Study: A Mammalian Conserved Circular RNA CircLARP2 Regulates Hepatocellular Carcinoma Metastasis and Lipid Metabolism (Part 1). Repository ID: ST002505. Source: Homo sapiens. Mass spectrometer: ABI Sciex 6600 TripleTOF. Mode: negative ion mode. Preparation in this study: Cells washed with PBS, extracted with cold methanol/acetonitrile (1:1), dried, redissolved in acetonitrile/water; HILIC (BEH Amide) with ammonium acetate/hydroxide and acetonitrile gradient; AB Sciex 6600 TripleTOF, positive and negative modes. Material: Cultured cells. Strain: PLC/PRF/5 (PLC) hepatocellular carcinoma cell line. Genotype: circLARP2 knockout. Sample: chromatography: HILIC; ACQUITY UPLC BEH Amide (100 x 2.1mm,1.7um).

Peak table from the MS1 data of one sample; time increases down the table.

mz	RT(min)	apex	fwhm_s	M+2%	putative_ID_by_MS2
792.556	10.99	1.9e7	7	18	PE 40:5, C45H80NO8P [M-H]-
864.615	10.99	9.4e6	9	-
1510.090	10.99	5.0e6	7	49
1486.088	10.99	4.1e6	7	45
915.601	10.99	2.6e6	8	17	PI 40:3, C49H89O13P [M-H]-
890.631	10.99	1.7e6	6	-	C51H89NO9P-
742.542	11.01	2.1e8	9	12
762.569	11.01	5.7e7	8	-
702.547	11.01	6.0e6	8	-	C39H77NO7P-
712.531	11.01	2.3e6	12	15
1464.899	11.02	1.1e7	6	39
810.529	11.02	2.3e6	11	16
1486.123	11.06	2.8e6	5	-
840.614	11.07	4.5e6	11	17
1438.884	11.09	4.0e6	7	36
856.571	11.09	1.5e6	6	-
788.584	11.11	1.5e8	8	-
728.563	11.11	1.4e7	7	-	C41H79NO7P-
1532.168	11.11	2.8e6	5	64
1261.819	11.11	2.4e6	6	27
1562.180	11.11	1.8e6	6	-
818.595	11.12	5.3e7	9	15
838.600	11.12	9.9e6	7	-
866.630	11.12	5.5e6	7	17
758.573	11.12	3.7e6	9	13	C42H82NO8P [M-H]-
581.528	11.12	2.3e6	6	10
584.528	11.14	7.4e6	7	10
754.579	11.14	2.6e6	11	-	C43H81NO7P-
903.600	11.14	1.8e6	8	20	PI 39:2, C48H89O13P [M-H]-
1518.131	11.14	1.7e6	7	-
814.600	11.15	3.3e7	11	-	C44H84NO7P [M+HCOO]-
844.610	11.15	2.6e7	10	16	PC 37:2, C45H86NO8P [M+HCOO]-
784.590	11.15	1.6e6	10	-	C44H84NO8P [M-H]-
1564.205	11.15	1.4e6	17	38
774.547	11.17	9.3e7	7	-	C45H77NO7P-
764.584	11.17	6.4e7	8	11
842.535	11.17	1.5e6	7	-
1535.187	11.17	1.4e6	10	-
1494.132	11.17	1.3e6	7	-
704.562	11.18	6.2e6	8	10	C39H79NO7P-
800.562	11.18	1.8e6	8	-	C47H80NO7P [M-H]-
1520.147	11.20	2.6e6	8	56
882.626	11.20	2.2e6	17	-	PC 40:4, C48H88NO8P [M+HCOO]-
1510.184	11.20	2.1e6	8	50
750.547	11.22	1.2e7	22	-	C43H78NO7P [M-H]-
724.531	11.23	2.9e7	7	11
1470.132	11.23	1.4e6	7	46
790.599	11.26	2.4e8	11	13
1536.200	11.26	7.1e6	9	47
754.542	11.26	2.8e6	7	-	PE 37:3, C42H78NO8P [M-H]-
730.578	11.28	2.1e7	11	10	C41H81NO7P-
858.586	11.28	3.3e6	12	17
776.561	11.31	1.8e7	9	14	C45H80NO7P [M-H]-
1562.215	11.31	2.4e6	8	-
816.615	11.33	4.8e7	10	12	C44H86NO7P [M+HCOO]-
756.593	11.33	3.5e6	9	14	C43H84NO7P [M-H]-
596.528	11.33	2.1e6	6	9
780.558	11.33	1.9e6	9	22
840.615	11.34	1.0e7	8	-	C46H86NO7P [M+HCOO]-
712.531	11.34	2.3e6	7	-
866.631	11.36	4.2e6	8	17
802.576	11.36	2.9e6	7	-
884.600	11.36	1.2e6	8	-
584.528	11.38	1.3e6	6	9
792.558	11.39	8.1e6	7	-
674.515	11.41	1.1e7	6	10	C37H73NO7P-
870.626	11.41	2.3e6	9	15	PC 39:3, C47H88NO8P [M+HCOO]-
768.558	11.43	1.5e7	14	13	PE 38:3, C43H80NO8P [M-H]-
1446.133	11.43	1.3e6	10	43
856.610	11.46	6.5e6	8	-	PC 38:3, C46H86NO8P [M+HCOO]-
730.542	11.48	2.1e7	8	11
768.519	11.48	5.1e6	11	12	C40H76NNaO9P-
803.605	11.48	1.5e6	10	-
700.531	11.49	2.4e8	9	11	C39H75NO7P-
1402.069	11.49	6.4e6	8	45	C78H151N2O14P2-
1452.084	11.51	3.3e6	6	53
750.547	11.52	6.9e7	8	13	C43H77NO7P-
756.558	11.52	7.5e6	11	13
778.600	11.52	5.7e6	10	16
1428.085	11.52	3.1e6	7	36
780.558	11.52	2.2e6	7	-
738.547	11.52	1.9e6	17	-	C42H78NO7P [M-H]-
1478.100	11.52	1.8e6	7	55	C84H155N2O14P2-
776.562	11.54	2.1e7	7	12	C45H79NO7P-
908.642	11.54	1.5e6	6	19	PC 42:5, C50H90NO8P [M+HCOO]-
818.535	11.54	1.2e6	8	21	C44H78NNaO9P-
726.547	11.55	7.4e7	9	12	C41H77NO7P-
794.534	11.55	1.6e6	9	13	C42H78NNaO9P-
804.616	11.57	2.3e6	7	-
1488.141	11.57	1.5e6	7	-
676.531	11.57	1.5e6	7	-	C37H75NO7P-
1452.899	11.59	1.5e6	7	43
806.594	11.60	2.4e7	8	12
746.573	11.60	2.0e6	7	11
988.698	11.60	1.4e6	7	24
829.648	11.62	1.7e7	8	14	SM 40:2;O2, C45H89N2O6P [M+HCOO]-
769.625	11.62	2.0e6	7	16	C44H86N2O6P-
1514.155	11.62	1.4e6	10	-
917.616	11.64	2.4e6	8	20	PI 40:2, C49H91O13P [M-H]-
962.681	11.64	1.4e6	7	22
803.634	11.65	1.3e7	8	-	SM 38:1;O2, C43H87N2O6P [M+HCOO]-
743.609	11.65	1.7e6	8	-
802.601	11.67	5.5e6	10	-
832.610	11.70	3.1e8	10	15
858.626	11.70	9.8e7	10	16	PC 38:2, C46H88NO8P [M+HCOO]-
772.589	11.70	2.2e7	10	13	C43H84NO8P [M-H]-
1620.220	11.70	9.8e6	8	50
1646.237	11.70	5.5e6	8	55
798.605	11.71	5.9e6	10	13
900.598	11.71	3.8e6	16	16
1643.276	11.75	1.4e6	8	55
855.663	11.76	2.9e7	9	17	C47H91N2O6P [M+HCOO]-
794.574	11.76	3.7e6	9	16	PE 40:4, C45H82NO8P [M-H]-
795.641	11.76	3.0e6	9	19
768.558	11.80	4.2e7	7	14
829.648	11.81	1.5e7	8	14	C46H90N2O8P-
738.547	11.81	2.3e6	8	-	C42H78NO7P [M-H]-
836.545	11.81	2.0e6	7	-
769.625	11.81	1.8e6	8	14
816.578	11.81	1.3e6	22	-	C44H83NO10P-
842.631	11.83	3.1e6	12	13
820.590	11.85	1.6e6	4	-
804.616	11.87	6.9e6	11	12	C43H86NO7P [M+HCOO]-
802.578	11.87	6.8e6	7	-	C47H81NO7P-
926.614	11.88	1.7e6	19	21
764.560	11.88	1.3e6	10	-
756.558	11.90	4.5e6	7	14
842.593	11.90	1.4e6	13	-
610.544	11.92	2.0e7	7	9	C37H72NO5-
564.538	11.92	3.4e6	7	10
884.642	11.93	9.2e6	10	17
776.563	11.93	8.6e6	7	-	C45H80NO7P [M-H]-
718.542	11.93	5.1e6	7	11
820.611	11.93	2.8e6	8	14
890.632	11.93	2.7e6	7	-
600.515	11.95	1.5e6	7	32
840.615	11.98	2.7e6	8	-	C46H86NO7P [M+HCOO]-
752.562	12.01	9.1e6	14	-	C43H80NO7P [M-H]-
744.558	12.03	2.3e8	8	12
770.573	12.03	2.7e7	9	-
812.546	12.03	7.4e6	11	13
1490.121	12.03	6.6e6	7	49
826.646	12.03	1.7e6	7	15	C47H88NO10-
1516.137	12.03	1.6e6	7	50
1381.862	12.05	6.6e6	8	37
830.633	12.05	1.8e6	10	-
714.547	12.07	1.2e7	10	12	C40H77NO7P-
800.628	12.07	2.4e6	7	13	C45H86NO10-
782.573	12.07	2.0e6	8	14
820.588	12.07	1.9e6	10	21	PE 42:5, C47H84NO8P [M-H]-
831.666	12.07	1.5e6	9	14
794.574	12.08	3.7e6	7	-	PE 40:4, C45H82NO8P [M-H]-
1466.915	12.10	2.4e7	6	42
1335.856	12.10	1.4e6	8	30
1355.846	12.12	2.3e6	7	33
805.649	12.12	1.9e6	8	21	SM 38:0;O2, C43H89N2O6P [M+HCOO]-
892.647	12.13	3.3e6	10	-
1002.714	12.13	1.9e6	7	26	C54H100NO15-
790.600	12.17	6.2e6	9	-
852.660	12.17	2.6e6	7	19	C49H90NO10-
843.665	12.19	2.4e7	8	16	SM 41:2;O2, C46H91N2O6P [M+HCOO]-
1263.835	12.19	4.9e6	6	33
783.642	12.19	2.7e6	8	14
911.654	12.19	2.1e6	8	15
842.631	12.20	5.1e6	22	-	C46H88NO7P [M+HCOO]-
875.690	12.20	1.6e6	11	17
826.645	12.20	1.4e6	7	15	C47H88NO10-
740.563	12.24	4.7e6	8	12	C42H79NO7P-
818.656	12.24	1.4e6	4	-
816.616	12.25	3.6e7	10	-	C44H86NO7P [M+HCOO]-
846.627	12.25	7.7e6	25	15	PC 37:1, C45H88NO8P [M+HCOO]-
872.642	12.25	4.2e6	11	16	PC 39:2, C47H90NO8P [M+HCOO]-
756.594	12.25	3.0e6	10	-
884.603	12.25	2.3e6	10	-
1219.809	12.27	9.1e6	7	30	C63H115N2O20-
796.589	12.27	2.7e6	9	-	PE 40:3, C45H84NO8P [M-H]-
802.579	12.29	6.0e6	7	-	C47H82NO7P [M-H]-
1173.804	12.29	3.6e6	8	29
778.579	12.31	4.4e6	17	17	C45H82NO7P [M-H]-
792.615	12.33	2.4e7	8	14
732.594	12.33	2.2e6	8	12	C41H83NO7P-
860.602	12.33	1.5e6	8	16
752.563	12.34	1.4e7	7	13	C43H79NO7P-
609.560	12.34	3.5e6	7	10	C37H73N2O4-
1193.794	12.34	3.2e6	7	27	C61H113N2O20-
612.559	12.34	1.9e6	7	10
1147.788	12.34	1.3e6	7	30
1132.777	12.38	3.3e6	7	26
1246.769	12.38	2.5e6	8	27
1178.783	12.39	2.5e7	7	28	C61H112NO20-
804.594	12.41	7.9e6	7	14	C47H83NO7P-
818.631	12.43	3.7e7	11	15
770.573	12.43	1.8e7	7	13
758.610	12.43	3.1e6	9	12
1152.767	12.45	9.1e6	7	26	C59H110NO20-
886.618	12.45	2.7e6	10	17	C46H90NNaO11P-
838.561	12.45	1.8e6	8	15
1106.761	12.45	1.4e6	7	27
868.647	12.46	2.4e6	9	-
894.663	12.48	3.1e6	8	18
624.560	12.52	1.4e6	7	11
702.547	12.55	1.1e7	7	-	C39H77NO7P-
840.660	12.57	3.1e6	6	11	C48H90NO10-
844.646	12.59	1.3e7	8	12
796.551	12.59	7.2e6	8	12
758.573	12.59	3.8e6	9	13	PE 37:1, C42H82NO8P [M-H]-
872.686	12.59	2.4e6	7	16
870.661	12.59	1.3e6	9	-	C48H92NO7P [M+HCOO]-
864.538	12.59	1.2e6	8	15
728.563	12.60	9.0e7	8	12	C41H79NO7P-
1458.132	12.60	1.9e6	6	41	C82H159N2O14P2-
778.579	12.62	3.8e6	7	-	C45H82NO7P [M-H]-
1084.716	12.64	1.7e6	7	24
1016.729	12.65	3.3e7	7	22	C55H102NO15-
970.723	12.65	1.0e7	7	20
1541.242	12.65	2.5e6	6	49
797.657	12.70	3.1e7	8	13
925.666	12.70	6.9e6	12	-
834.626	12.70	1.5e6	8	22	PC 36:0, C44H88NO8P [M+HCOO]-
857.678	12.72	2.9e8	8	16	C48H94N2O8P-
1670.358	12.72	1.0e7	7	60
704.563	12.72	1.7e6	8	10	C39H79NO7P-
858.138	12.72	1.3e6	6	17
990.713	12.74	1.4e7	8	21	C53H100NO15-
944.707	12.74	4.4e6	8	20
754.578	12.77	1.7e7	9	15	C43H81NO7P-
1644.343	12.77	4.1e6	6	54
831.663	12.79	1.1e8	8	15
886.657	12.79	1.2e7	14	17	PC 40:2, C48H92NO8P [M+HCOO]-
860.642	12.80	1.4e7	11	16	C46H90NO8P [M+HCOO]-
771.641	12.80	1.2e7	9	14
1618.326	12.80	1.8e6	6	48
780.594	12.81	3.1e6	10	16	C45H84NO7P [M-H]-
899.650	12.83	4.9e6	9	16
883.695	12.87	1.6e6	11	18	SM 44:3;O2, C49H95N2O6P [M+HCOO]-
912.674	12.88	3.6e6	11	19	PC 42:3, C50H94NO8P [M+HCOO]-
993.654	12.95	1.6e6	10	-
1166.783	12.97	3.0e6	7	24	C60H112NO20-
664.591	13.04	1.4e7	8	12	C41H78NO5-
1018.745	13.04	2.6e6	6	21
654.562	13.04	1.5e6	6	-
1494.947	13.04	1.4e6	8	40
772.589	13.06	6.0e6	13	14
618.585	13.06	2.2e6	8	-
655.566	13.06	1.2e6	9	18
922.663	13.08	5.3e6	7	19
848.619	13.08	2.2e6	8	16	PE 44:5, C49H88NO8P [M-H]-
854.676	13.09	7.2e7	6	17	C49H92NO10-
808.670	13.09	1.5e7	6	17	C48H90NO8-
638.575	13.09	1.3e7	7	11
798.605	13.09	3.8e6	19	-	PE 40:2, C45H86NO8P [M-H]-
592.570	13.09	2.3e6	7	10
742.578	13.09	2.0e6	23	15	C42H82NO7P [M-H]-
845.647	13.09	2.0e6	12	-
871.660	13.09	1.7e6	6	18
992.729	13.09	1.7e6	6	20
859.694	13.13	2.3e7	9	17
799.673	13.13	2.4e6	9	20
1383.878	13.15	9.6e6	7	37
927.682	13.15	2.2e6	10	16
1451.865	13.15	1.7e6	8	43	C70H128N2NaO27-
828.660	13.16	4.3e7	8	16
690.607	13.16	3.6e7	8	12	C43H80NO5-
782.654	13.16	9.6e6	8	16
644.601	13.16	4.9e6	8	13	C42H78NO3-
896.646	13.16	3.1e6	7	18
680.578	13.16	2.2e6	9	-
818.632	13.16	2.1e6	10	35
822.605	13.16	2.0e6	7	-
707.597	13.16	2.0e6	7	10
833.679	13.20	8.4e6	9	15	SM 40:0;O2, C45H93N2O6P [M+HCOO]-
1337.872	13.20	2.2e6	8	33
681.581	13.20	1.6e6	10	22
1030.745	13.20	1.2e6	8	27	C56H104NO15-
664.591	13.21	1.5e7	7	11	C41H78NO5-
618.585	13.21	2.4e6	7	12	C40H76NO3-
654.562	13.23	1.4e6	6	-
871.696	13.25	8.3e6	8	16
1004.729	13.25	7.1e6	7	23	C54H102NO15-
958.723	13.25	2.3e6	7	21
799.608	13.25	2.1e6	19	-
939.685	13.25	1.3e6	8	18
1072.717	13.25	1.3e6	6	20
844.647	13.30	4.2e6	13	-
768.594	13.30	2.2e6	9	12	C44H84NO7P [M-H]-
870.663	13.30	1.5e6	19	-
785.657	13.32	5.2e6	9	13
845.679	13.34	4.5e7	9	15	SM 41:1;O2, C46H93N2O6P [M+HCOO]-
913.667	13.34	5.8e6	10	17
981.654	13.34	1.5e6	11	19
830.610	13.36	1.2e6	8	41	C49H86NO7P [M-H]-
1221.824	13.37	1.3e7	7	29	C63H117N2O20-
1175.819	13.37	5.4e6	7	28
1289.812	13.39	2.2e6	7	30	C64H118N2NaO22-
1206.815	13.39	1.6e6	7	25
666.607	13.43	2.8e6	7	12	C41H80NO5-
820.647	13.43	1.7e6	13	14
856.691	13.46	4.4e6	7	-	C49H94NO10-
640.591	13.46	3.6e6	7	9
1180.798	13.48	3.4e7	6	29	C61H114NO20-
1248.785	13.48	7.0e6	7	29
1134.792	13.48	5.0e6	6	26
1170.770	13.48	1.7e6	7	54
1316.773	13.48	1.7e6	9	30
846.661	13.51	4.6e6	7	20
710.633	13.51	4.1e6	7	14	C43H84NO6-
830.676	13.51	3.6e6	7	13	C47H92NO10-
896.679	13.53	1.4e6	10	-
678.607	13.57	1.6e7	8	12	C42H80NO5-
668.578	13.57	2.8e6	6	36
632.601	13.57	2.2e6	8	12
868.692	13.60	2.1e6	7	15
824.582	13.62	1.9e6	9	14
756.594	13.64	9.5e6	11	13
652.591	13.64	6.7e6	6	10
642.562	13.64	1.3e6	6	33
1044.761	13.67	3.5e6	7	23
910.664	13.67	2.5e6	6	19
832.649	13.67	2.0e6	6	44
842.676	13.69	1.9e7	7	17	C48H92NO10-
874.703	13.69	4.4e6	7	16
796.670	13.69	4.2e6	7	13	C47H90NO8-
828.696	13.69	1.4e6	7	14
1008.717	13.73	2.4e6	5	45
1154.720	13.73	1.6e6	6	24
847.698	13.73	1.3e6	8	16
1018.745	13.74	7.4e7	7	21	C55H104NO15-
972.739	13.74	2.4e7	7	21
885.710	13.74	1.1e7	8	19	SM 44:2;O2, C49H97N2O6P [M+HCOO]-
1086.732	13.74	9.6e6	6	26
678.607	13.74	5.1e6	7	12	C42H80NO5-
914.689	13.76	9.6e6	9	19	PC 42:2, C50H96NO8P [M+HCOO]-
940.706	13.78	1.2e6	8	19	PC 44:3, C52H98NO8P [M+HCOO]-
782.610	13.80	4.3e6	8	-	C45H86NO7P [M-H]-
888.673	13.81	3.7e6	19	18	PC 40:1, C48H94NO8P [M+HCOO]-
859.694	13.85	2.5e8	9	16
799.672	13.85	2.6e7	10	15
1674.389	13.85	9.7e6	8	60
929.689	13.86	2.1e6	14	-
1742.377	13.86	1.3e6	10	66
849.665	13.90	1.5e6	15	-
989.653	13.90	1.4e6	14	23
927.682	13.92	1.2e7	14	-
995.669	13.95	2.7e6	10	20
680.622	13.95	1.5e6	6	22
826.637	14.05	2.1e6	8	15	PE 42:2, C47H90NO8P [M-H]-
692.622	14.07	1.4e8	7	12	C43H82NO5-
682.594	14.07	9.0e6	8	36
709.613	14.07	4.0e6	8	11
760.610	14.07	3.1e6	8	13
1340.246	14.07	1.9e6	6	46
676.627	14.07	1.8e6	7	13
1032.760	14.07	1.4e6	7	24
646.617	14.09	2.0e7	7	12	C42H80NO3-
1020.760	14.09	2.6e6	7	23	C55H106NO15-
882.707	14.11	4.5e6	7	17	C51H96NO10-
800.621	14.12	2.2e6	9	14
850.635	14.14	2.4e6	8	21	PE 44:4, C49H90NO8P [M-H]-
666.607	14.16	6.7e7	8	11	C41H80NO5-
620.601	14.16	9.7e6	7	11
656.578	14.16	3.7e6	8	35
734.594	14.16	1.7e6	8	12
1668.385	14.17	2.3e6	6	68
856.691	14.19	1.2e8	8	17	C49H94NO10-
810.686	14.19	2.4e7	7	15
924.679	14.19	1.0e7	9	20
718.638	14.19	1.6e6	7	18
846.663	14.20	5.7e6	9	41
873.676	14.20	1.7e6	6	-
992.667	14.22	1.6e6	11	-
861.709	14.24	9.0e6	9	16	SM 42:0;O2, C47H97N2O6P [M+HCOO]-
1032.760	14.24	1.9e6	8	22	C56H106NO15-
646.617	14.27	5.7e6	8	-	C42H80NO3-
709.613	14.27	2.5e6	8	-
760.610	14.27	1.8e6	7	-
929.699	14.27	1.8e6	9	14
682.594	14.29	5.7e6	8	-
872.679	14.31	1.3e6	14	-
873.712	14.36	5.8e6	11	17
941.700	14.36	1.4e6	10	21
1208.831	14.41	1.4e6	7	28
694.638	14.45	9.9e6	7	12	C43H84NO5-
684.611	14.45	2.3e6	6	38
870.708	14.49	2.4e6	6	14	C50H96NO10-
668.623	14.50	6.2e6	7	12	C41H82NO5-
658.594	14.50	1.5e6	7	38
848.679	14.50	1.4e6	12	31	C46H94NO7P [M+HCOO]-
858.708	14.52	3.7e6	6	-
874.693	14.52	1.9e6	9	22
706.639	14.57	5.0e6	7	13	C44H84NO5-
696.610	14.57	1.6e6	7	-
712.649	14.59	1.7e6	7	13	C43H86NO6-
634.617	14.65	4.6e6	8	10	C41H80NO3-
784.626	14.65	1.6e6	11	-	C45H88NO7P [M-H]-
680.623	14.66	3.1e7	8	12	C42H82NO5-
670.594	14.66	6.6e6	8	36
870.707	14.66	3.7e6	8	17	C50H96NO10-
697.613	14.66	2.5e6	9	12
748.610	14.66	1.5e6	8	14
1000.771	14.68	1.3e6	7	21
